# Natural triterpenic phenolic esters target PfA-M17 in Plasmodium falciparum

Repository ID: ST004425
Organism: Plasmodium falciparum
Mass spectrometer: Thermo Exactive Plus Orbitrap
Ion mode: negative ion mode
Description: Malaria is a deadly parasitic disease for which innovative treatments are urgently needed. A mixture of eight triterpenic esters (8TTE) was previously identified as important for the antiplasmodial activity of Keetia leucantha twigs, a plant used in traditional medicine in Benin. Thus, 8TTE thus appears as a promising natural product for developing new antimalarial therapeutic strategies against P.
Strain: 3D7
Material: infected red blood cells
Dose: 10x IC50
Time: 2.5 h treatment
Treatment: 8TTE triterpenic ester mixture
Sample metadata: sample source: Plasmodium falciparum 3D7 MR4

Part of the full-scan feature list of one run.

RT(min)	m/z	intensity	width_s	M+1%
21.13	639.542	8.8e5	6	40
21.13	319.215	5.8e5	6	-
21.13	533.365	5.5e5	5	35
21.14	567.484	2.0e6	5	33
21.14	388.267	6.6e5	6	-
21.14	625.526	6.1e5	5	39
21.15	697.620	7.4e5	4	36
21.15	519.398	5.9e5	5	27
21.15	457.364	5.8e5	15	23
21.16	469.364	3.8e6	12	27
21.16	399.322	2.5e6	6	24
21.16	475.392	2.2e6	5	26
21.16	380.280	5.9e5	6	-
21.17	425.302	4.4e6	5	26
21.17	384.275	2.6e6	5	23
21.17	428.348	1.4e6	6	25
21.18	365.280	1.6e6	6	23
21.19	297.243	1.2e6	6	18
21.19	445.320	7.3e5	11	28
21.19	468.380	6.6e5	10	30
21.20	369.275	2.3e6	6	23
21.20	429.296	1.7e6	6	25
21.20	485.359	8.6e5	13	28
21.22	464.362	8.0e5	6	25
21.22	311.222	6.4e5	5	19
21.22	488.406	6.1e5	7	-
21.23	443.385	1.5e6	6	26
21.23	332.225	6.9e5	5	-
21.24	376.262	3.3e6	5	19
21.24	430.280	2.0e6	6	27
21.24	428.337	6.8e5	5	26
21.24	487.394	5.5e5	26	-
21.26	399.359	9.7e5	6	24
21.26	672.187	9.0e5	10	41
21.26	411.359	6.6e5	13	26
21.26	790.125	6.3e5	12	39
21.27	443.304	1.2e6	5	27
21.27	492.405	1.1e6	9	32
21.27	568.505	9.9e5	11	-
21.27	630.177	5.9e5	8	38
21.28	393.312	8.1e5	8	24
21.29	465.333	3.7e6	6	28
21.29	337.205	7.8e5	5	16
21.29	377.280	7.8e5	7	24
21.30	486.390	1.8e6	27	-
21.30	368.280	7.2e5	12	24
21.30	442.365	5.4e5	6	24
21.31	470.359	6.7e5	7	28
21.33	319.227	2.6e6	10	23
21.33	399.286	1.6e6	7	24
21.35	471.347	5.3e6	5	30
21.35	427.317	1.4e6	12	23
21.35	431.312	1.4e6	6	20
21.35	404.305	1.0e6	5	-
21.35	428.348	1.0e6	6	27
21.35	533.365	6.5e5	5	39
21.35	407.268	6.1e5	5	18
21.36	447.335	7.0e5	7	24
21.36	339.199	6.8e5	7	20
21.36	426.305	6.2e5	5	-
21.36	531.349	6.1e5	9	34
21.37	469.331	5.4e6	9	33
21.37	475.391	3.8e6	7	27
21.37	471.379	2.1e6	8	28
21.37	474.395	1.0e6	7	-
21.37	519.398	7.4e5	7	28
21.38	647.394	3.8e6	9	47
21.38	334.239	1.3e6	7	12
21.39	397.306	5.0e6	8	23
21.39	407.328	2.3e6	6	26
21.39	432.384	6.7e5	9	31
21.39	373.262	6.7e5	6	-
21.39	439.353	5.6e5	5	27
21.39	442.317	5.4e5	6	26
21.40	423.322	3.0e6	6	25
21.40	526.458	1.5e6	10	29
21.40	522.283	7.1e5	6	29
21.41	441.333	1.4e6	7	25
21.41	628.526	8.3e5	5	37
21.41	412.318	7.9e5	5	18
21.42	769.677	2.7e6	5	48
21.42	495.343	1.3e6	5	27
21.42	401.338	7.9e5	6	23
21.42	483.272	6.9e5	5	24
21.43	402.305	7.1e5	10	-
21.43	297.243	6.3e5	7	20
21.44	443.348	2.9e6	6	27
21.44	582.448	2.6e6	6	35
21.44	473.322	9.5e5	6	25
21.45	418.291	1.2e6	7	12
21.45	445.327	7.0e5	7	24
21.46	438.358	7.2e5	7	27
21.47	617.383	3.8e6	6	41
21.49	386.291	1.1e6	7	21
21.51	346.259	1.3e6	8	20
21.51	481.364	8.0e5	11	-
21.52	783.693	1.4e6	5	51
21.55	533.414	2.7e6	6	29
21.55	469.437	2.5e6	9	32
21.55	532.418	1.3e6	6	-
